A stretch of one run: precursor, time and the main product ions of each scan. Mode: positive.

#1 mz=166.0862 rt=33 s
(93.0731,49)
(103.0554,345)
(104.0573,41)
(120.0822,999)
(121.0856,132)
(131.0477,41)

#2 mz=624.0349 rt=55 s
(393.9677,59)
(475.9937,44)
(477.9859,103)
(540.0049,146)
(558.0111,49)
(622.0295,999)

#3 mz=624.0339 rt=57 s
(393.9687,40)
(475.9925,42)
(477.9867,59)
(540.0052,172)
(558.0124,54)
(622.0287,999)
(624.0338,56)

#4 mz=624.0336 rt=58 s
(475.9941,40)
(477.9899,71)
(540.0045,138)
(558.0146,62)
(622.0290,999)

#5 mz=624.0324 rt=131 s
(393.9709,52)
(475.9946,50)
(477.9873,56)
(540.0049,159)
(558.0161,63)
(622.0287,999)

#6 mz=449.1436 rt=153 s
(147.0434,60)
(167.0331,410)
(168.0379,75)
(287.0906,999)
(288.0935,196)

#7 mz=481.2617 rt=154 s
(184.0734,153)
(363.0881,999)
(365.1082,218)
(481.2641,477)

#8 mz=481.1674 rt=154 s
(363.0876,200)
(364.0907,71)
(395.0950,32)
(481.1661,999)

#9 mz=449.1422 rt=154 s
(147.0459,67)
(167.0336,305)
(168.0380,47)
(287.0905,999)
(288.0914,138)

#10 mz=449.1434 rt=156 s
(147.0427,69)
(167.0338,413)
(287.0896,999)
(288.0912,259)
(289.0933,41)
(299.0528,121)
(311.0531,43)
(329.0638,146)
(353.0583,83)
(413.0922,46)

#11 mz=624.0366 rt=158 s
(331.9489,46)
(393.9709,65)
(415.9679,43)
(475.9902,60)
(477.9888,48)
(540.0053,153)
(558.0163,89)
(622.0283,999)

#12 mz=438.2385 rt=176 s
(147.0446,999)
(148.0479,90)
(204.1014,895)
(205.1033,129)
(218.1168,257)
(219.1189,43)
(221.1283,52)
(275.1731,135)
(292.2006,734)
(293.2040,141)
(421.2109,474)
(422.2136,124)
(438.2383,579)

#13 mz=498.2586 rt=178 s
(129.1413,54)
(145.0287,171)
(177.0540,999)
(178.0573,200)
(234.1113,598)
(235.1149,91)
(248.1277,127)
(251.1389,66)
(304.2008,86)
(305.1823,127)
(322.2115,518)
(323.2187,73)
(481.2298,115)
(498.2581,737)

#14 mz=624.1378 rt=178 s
(269.9374,40)
(325.0670,80)
(393.9670,111)
(455.9837,58)
(475.9896,56)
(477.9865,90)
(540.0064,239)
(558.0149,88)
(622.0294,999)

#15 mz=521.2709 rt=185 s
(203.0516,195)
(287.0514,56)
(341.2065,362)
(342.2064,86)
(343.2257,79)
(521.2726,999)

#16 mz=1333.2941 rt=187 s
(287.0546,999)
(288.0572,204)
(535.1068,58)
(667.1491,192)
(668.1520,44)

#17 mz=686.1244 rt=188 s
(201.0048,58)
(243.0170,49)
(261.0240,52)
(287.0532,999)
(288.0587,202)
(309.0350,361)
(310.0368,47)
(317.0797,102)
(325.0002,84)
(333.0428,55)
(343.0091,73)
(361.0208,180)
(379.0313,110)
(403.0233,69)
(603.1241,73)
(619.0902,44)
(667.1428,63)

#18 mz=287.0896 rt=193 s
(147.0445,122)
(149.0230,42)
(167.0334,999)
(168.0372,86)
(215.0686,55)
(287.0901,203)

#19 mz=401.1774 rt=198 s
(116.0723,183)
(165.0181,999)
(166.0222,143)
(183.0286,59)
(191.0336,62)
(204.0987,53)
(285.0752,404)
(286.0775,109)
(292.2005,47)

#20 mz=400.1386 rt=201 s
(116.0725,127)
(165.0176,999)
(166.0207,262)
(183.0263,182)
(285.0764,540)
(287.0628,129)

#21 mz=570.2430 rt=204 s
(121.0658,164)
(147.0442,996)
(148.0460,144)
(164.0701,53)
(185.0131,68)
(219.0164,54)
(245.0330,53)
(279.0362,72)
(284.1267,999)
(285.1292,313)
(286.1369,42)
(321.0499,62)
(325.0683,41)
(398.1710,50)
(399.1882,91)
(399.6826,52)

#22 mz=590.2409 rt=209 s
(147.0451,119)
(218.1167,162)
(219.1188,43)
(400.1531,999)
(400.6557,423)
(401.1551,107)
(402.1482,54)
(403.1574,41)
(419.1283,43)
(437.1379,101)
(455.1439,81)

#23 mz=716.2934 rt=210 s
(403.1612,999)
(404.1644,265)
(405.1679,90)
(415.6599,40)
(433.1706,351)
(434.1721,113)

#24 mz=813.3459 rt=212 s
(403.1601,999)
(404.1646,206)
(433.1719,741)
(434.1765,240)

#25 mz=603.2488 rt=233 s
(107.0862,44)
(121.1018,41)
(129.0542,71)
(147.0432,108)
(149.1303,75)
(161.1315,66)
(163.1455,74)
(175.1504,51)
(201.0061,233)
(203.1797,102)
(204.0990,80)
(219.0169,246)
(237.0263,113)
(243.0170,44)
(261.0267,999)
(262.0273,152)
(271.2425,133)
(279.0369,754)
(280.0417,83)
(303.0386,44)
(307.0319,46)
(321.0479,374)
(322.0531,53)
(333.0492,47)
(335.0636,164)
(345.2086,42)
(347.0278,63)
(363.0533,56)
(389.0372,443)
(390.0388,57)
(407.0461,119)
(467.0685,123)
(489.2500,99)
(490.2576,55)
(530.2302,48)
(603.2476,163)

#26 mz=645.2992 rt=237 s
(117.0347,47)
(145.0279,213)
(147.0440,239)
(177.0542,999)
(178.0579,138)
(204.1014,287)
(234.1120,424)
(235.1156,55)
(247.1437,59)
(248.1278,70)
(275.1732,111)
(292.1994,127)
(305.1848,139)
(306.1866,41)
(322.2108,305)
(323.2140,75)
(450.2365,200)
(451.2332,77)
(468.2484,649)
(469.2504,184)
(480.2462,184)
(481.2488,77)
(498.2583,596)
(499.2612,180)

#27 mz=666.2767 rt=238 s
(177.0530,31)
(276.9977,28)
(287.0551,103)
(663.2623,39)
(664.2692,28)
(666.2776,999)

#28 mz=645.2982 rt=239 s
(145.0287,187)
(147.0440,330)
(177.0541,999)
(178.0575,85)
(204.1019,246)
(205.1020,51)
(234.1111,435)
(235.1147,75)
(248.1283,52)
(275.1733,136)
(292.1995,144)
(293.2021,48)
(305.1867,144)
(318.1765,40)
(322.2103,302)
(323.2122,114)
(450.2376,270)
(451.2308,53)
(468.2476,599)
(469.2496,168)
(470.2506,57)
(480.2471,101)
(481.2486,46)
(498.2589,367)
(499.2603,171)
(500.2596,75)

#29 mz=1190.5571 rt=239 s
(106.0298,373)
(124.0386,240)
(159.1189,65)
(173.1306,64)
(201.1601,89)
(234.0744,120)
(250.0705,70)
(252.0844,999)
(253.0867,133)
(268.0762,54)
(269.0806,61)
(271.2393,125)
(398.1424,67)
(405.1018,75)
(407.1111,64)
(414.1401,402)
(415.1398,82)
(449.0911,59)
(451.1046,105)
(560.2015,110)
(765.4021,79)
(767.4097,65)

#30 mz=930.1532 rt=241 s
(120.0814,498)
(121.0836,48)
(124.1099,47)
(129.1019,61)
(130.0858,41)
(141.1013,97)
(156.1018,284)
(175.1051,47)
(177.1013,106)
(183.1129,41)
(185.0933,42)
(187.1428,43)
(201.1230,999)
(202.1262,113)
(205.0963,52)
(207.1131,95)
(221.1275,97)
(229.1170,156)
(235.1084,44)
(261.0223,57)
(279.0312,47)
(306.1404,41)
(321.0458,46)

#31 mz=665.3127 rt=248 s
(287.0527,167)
(325.2114,52)
(363.0880,999)
(364.0924,178)
(365.1038,485)
(366.1068,52)
(505.2793,90)
(665.3121,662)

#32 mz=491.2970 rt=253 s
(203.0522,524)
(204.0561,49)
(311.2306,32)
(491.2969,999)

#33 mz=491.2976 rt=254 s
(203.0523,586)
(204.0544,37)
(311.2326,35)
(491.2961,999)

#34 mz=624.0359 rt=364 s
(291.9369,44)
(393.9678,59)
(455.9843,49)
(475.9915,41)
(477.9868,60)
(540.0060,185)
(558.0168,88)
(622.0286,999)

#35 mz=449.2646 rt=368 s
(109.1023,51)
(113.0021,154)
(121.1031,65)
(133.1045,46)
(135.1147,65)
(169.0236,105)
(245.2233,62)
(263.2327,74)
(337.2723,999)
(338.2762,220)

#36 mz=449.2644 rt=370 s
(95.0874,56)
(113.0003,96)
(121.1024,51)
(133.1033,43)
(147.1183,50)
(149.1315,42)
(151.1472,61)
(169.0264,135)
(187.0360,62)
(263.2356,43)
(337.2723,999)
(338.2763,191)

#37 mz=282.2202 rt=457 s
(134.0963,320)
(135.1003,45)
(210.1238,48)
(211.1347,203)
(212.1379,55)
(282.2205,999)

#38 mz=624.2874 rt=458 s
(289.9413,40)
(393.9672,72)
(413.9721,42)
(415.9697,53)
(477.9876,66)
(540.0085,183)
(541.0153,49)
(558.0140,96)
(622.0284,999)
(624.2808,60)

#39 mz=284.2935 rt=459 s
(130.1224,69)
(134.0972,153)
(211.1314,75)
(282.2195,557)
(284.2933,999)

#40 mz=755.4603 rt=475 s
(124.9992,82)
(184.0728,999)
(196.9909,56)
(325.2092,54)
(475.2170,130)
(755.4539,184)

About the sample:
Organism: Capsicum annuum
Acquired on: maXis
Study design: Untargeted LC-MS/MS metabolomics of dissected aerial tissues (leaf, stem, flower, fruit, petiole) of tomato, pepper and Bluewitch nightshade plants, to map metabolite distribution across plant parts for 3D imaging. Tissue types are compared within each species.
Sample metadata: method: maXis QTOF, C18, positive mode; material: flower
Data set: 3D Nightshade MaXis
